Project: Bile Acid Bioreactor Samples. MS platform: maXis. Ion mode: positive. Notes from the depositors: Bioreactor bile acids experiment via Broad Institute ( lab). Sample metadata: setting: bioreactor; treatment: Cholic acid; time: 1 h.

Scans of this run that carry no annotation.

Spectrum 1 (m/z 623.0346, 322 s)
```text
393.970, 21
413.978, 14
415.974, 15
455.987, 17
475.993, 18
477.989, 32
540.007, 91
541.008, 13
558.017, 31
623.032, 100
```

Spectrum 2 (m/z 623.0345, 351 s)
```text
393.969, 19
413.978, 16
415.970, 16
455.987, 23
475.993, 27
477.989, 42
540.005, 100
541.006, 13
558.016, 36
623.033, 93
```

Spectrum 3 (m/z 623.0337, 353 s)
```text
331.952, 11
393.970, 19
413.978, 13
415.972, 13
455.990, 17
475.992, 16
477.989, 35
540.005, 80
558.017, 24
623.032, 100
```

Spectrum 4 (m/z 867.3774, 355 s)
```text
258.910, 3
453.167, 100
454.166, 20
455.169, 13
```

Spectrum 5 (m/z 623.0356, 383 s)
```text
393.971, 18
413.978, 16
415.973, 16
455.988, 18
475.994, 25
477.989, 45
540.006, 100
541.012, 12
558.017, 27
623.034, 91
```

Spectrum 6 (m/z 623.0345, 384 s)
```text
351.960, 10
393.970, 34
415.975, 16
455.987, 19
475.992, 20
477.989, 44
540.006, 98
541.007, 13
558.018, 40
623.032, 100
```

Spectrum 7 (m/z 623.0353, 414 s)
```text
393.972, 20
413.975, 17
415.974, 14
455.989, 17
475.994, 22
477.989, 48
540.005, 100
541.004, 10
558.017, 30
623.031, 100
```

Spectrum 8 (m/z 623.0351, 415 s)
```text
393.971, 18
413.978, 11
415.973, 10
455.987, 16
475.994, 20
477.989, 35
540.005, 100
541.008, 11
558.017, 32
623.033, 93
```

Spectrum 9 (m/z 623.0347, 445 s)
```text
393.970, 27
413.979, 11
415.974, 20
455.988, 19
475.994, 18
477.990, 38
540.004, 100
541.008, 9
558.019, 30
623.033, 80
```

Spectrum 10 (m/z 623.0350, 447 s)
```text
393.970, 18
413.973, 13
415.973, 14
455.990, 15
475.994, 21
477.990, 48
540.005, 96
541.008, 14
558.018, 29
623.032, 100
```

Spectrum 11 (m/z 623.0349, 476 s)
```text
351.961, 11
393.972, 24
413.975, 13
415.971, 19
455.988, 21
475.994, 23
477.991, 42
540.006, 100
558.017, 30
623.033, 98
```

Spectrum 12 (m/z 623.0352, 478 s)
```text
331.955, 10
393.972, 20
415.973, 18
455.985, 15
475.992, 16
477.990, 37
540.006, 98
541.011, 13
558.015, 33
623.032, 100
```

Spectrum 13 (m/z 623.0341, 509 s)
```text
331.950, 12
393.969, 16
413.977, 12
415.969, 11
455.984, 14
475.995, 21
477.988, 43
540.006, 100
558.015, 33
623.033, 98
```

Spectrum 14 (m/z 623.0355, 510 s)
```text
393.971, 26
415.974, 16
455.986, 16
457.984, 11
475.993, 21
477.988, 43
540.005, 100
541.008, 18
558.016, 31
623.033, 97
```

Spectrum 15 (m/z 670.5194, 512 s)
```text
184.978, 5
283.262, 100
284.265, 30
622.038, 9
670.524, 10
```

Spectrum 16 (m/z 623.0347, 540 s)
```text
331.953, 13
393.970, 21
413.978, 15
415.974, 16
455.986, 17
475.991, 19
477.989, 33
540.004, 100
558.016, 28
623.033, 91
```

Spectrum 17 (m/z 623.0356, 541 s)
```text
393.971, 19
413.974, 10
415.973, 13
455.985, 17
475.993, 20
477.990, 43
540.005, 87
541.011, 10
558.017, 37
623.032, 100
```

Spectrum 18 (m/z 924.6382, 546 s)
```text
750.545, 9
921.972, 10
922.023, 42
923.012, 13
924.639, 100
```

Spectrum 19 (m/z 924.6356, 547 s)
```text
162.904, 7
520.384, 7
722.837, 7
922.012, 26
923.031, 6
924.639, 100
```

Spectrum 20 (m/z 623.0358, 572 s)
```text
331.953, 11
393.970, 22
413.976, 18
415.971, 14
455.985, 16
475.991, 23
477.989, 41
540.005, 100
558.012, 30
623.032, 98
```

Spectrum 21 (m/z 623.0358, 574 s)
```text
331.955, 15
393.971, 20
415.974, 14
455.986, 17
475.994, 24
477.988, 38
540.006, 100
541.011, 13
558.019, 30
623.033, 100
```

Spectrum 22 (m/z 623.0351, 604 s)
```text
393.971, 22
413.976, 12
415.975, 13
455.988, 21
475.993, 20
477.989, 40
540.006, 96
541.009, 11
558.017, 29
623.032, 100
```

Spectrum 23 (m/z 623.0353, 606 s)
```text
393.972, 22
413.978, 11
415.972, 10
455.987, 20
475.993, 17
477.991, 34
540.007, 91
541.011, 13
558.016, 24
623.033, 100
```

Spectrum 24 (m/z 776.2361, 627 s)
```text
223.064, 40
225.049, 15
285.009, 22
299.062, 60
300.065, 15
355.070, 100
356.065, 36
359.030, 65
371.098, 43
429.083, 26
```

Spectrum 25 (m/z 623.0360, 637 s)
```text
393.970, 20
413.976, 13
415.973, 15
455.987, 17
475.993, 20
477.989, 40
540.007, 95
541.011, 11
558.016, 28
623.032, 100
```

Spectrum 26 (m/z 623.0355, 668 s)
```text
331.955, 9
393.971, 23
413.977, 12
415.971, 13
475.996, 18
477.991, 37
540.006, 93
541.009, 12
558.017, 27
623.032, 100
```

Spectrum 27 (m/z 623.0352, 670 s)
```text
393.969, 18
415.975, 12
455.988, 19
457.980, 9
475.996, 20
477.990, 37
540.006, 87
541.008, 9
558.021, 25
623.031, 100
```

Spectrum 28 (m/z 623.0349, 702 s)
```text
84.965, 17
125.992, 15
393.980, 19
411.979, 18
413.993, 19
455.992, 25
477.987, 32
540.007, 90
558.030, 31
623.027, 100
```

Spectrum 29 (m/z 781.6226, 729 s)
```text
781.615, 100
```

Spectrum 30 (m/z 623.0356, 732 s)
```text
184.980, 37
289.943, 48
291.931, 39
352.948, 37
415.958, 38
437.219, 46
448.989, 48
455.996, 78
540.001, 98
623.041, 100
```

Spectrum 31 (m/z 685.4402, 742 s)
```text
120.965, 2
685.433, 100
```

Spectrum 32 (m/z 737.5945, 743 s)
```text
174.952, 4
737.592, 100
```

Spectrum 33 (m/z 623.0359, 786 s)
```text
269.936, 16
287.033, 15
373.963, 19
393.962, 17
476.000, 25
477.990, 30
540.015, 68
558.022, 32
559.023, 28
623.028, 100
```

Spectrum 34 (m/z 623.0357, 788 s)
```text
226.953, 30
353.962, 19
393.971, 16
413.975, 23
455.991, 19
477.990, 56
540.005, 100
541.008, 20
558.015, 34
623.035, 63
```

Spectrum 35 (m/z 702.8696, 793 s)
```text
90.980, 3
158.965, 20
226.950, 100
227.954, 4
228.951, 4
292.921, 2
294.938, 11
362.924, 17
430.921, 7
498.913, 2
```

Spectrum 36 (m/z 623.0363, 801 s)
```text
331.954, 11
393.967, 13
413.979, 16
415.968, 16
455.987, 15
475.993, 12
477.988, 46
540.007, 86
558.016, 22
623.030, 100
```

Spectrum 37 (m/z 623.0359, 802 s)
```text
331.951, 9
393.972, 16
413.978, 8
415.970, 10
455.983, 20
475.996, 10
477.991, 36
540.003, 67
558.018, 27
623.031, 100
```

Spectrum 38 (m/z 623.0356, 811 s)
```text
393.970, 17
413.978, 14
415.974, 13
455.987, 17
475.992, 19
477.989, 41
540.006, 99
541.008, 13
558.017, 33
623.030, 100
```

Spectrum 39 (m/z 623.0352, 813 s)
```text
393.970, 16
413.977, 15
415.973, 14
455.986, 17
475.993, 19
477.989, 39
540.005, 97
541.008, 13
558.017, 29
623.032, 100
```

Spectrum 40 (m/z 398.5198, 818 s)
```text
113.963, 18
115.962, 45
131.973, 14
133.970, 100
151.981, 48
159.969, 7
298.977, 12
311.945, 9
329.980, 10
373.972, 9
```

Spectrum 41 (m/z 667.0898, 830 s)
```text
331.960, 5
540.010, 11
551.735, 5
622.033, 100
623.020, 15
```
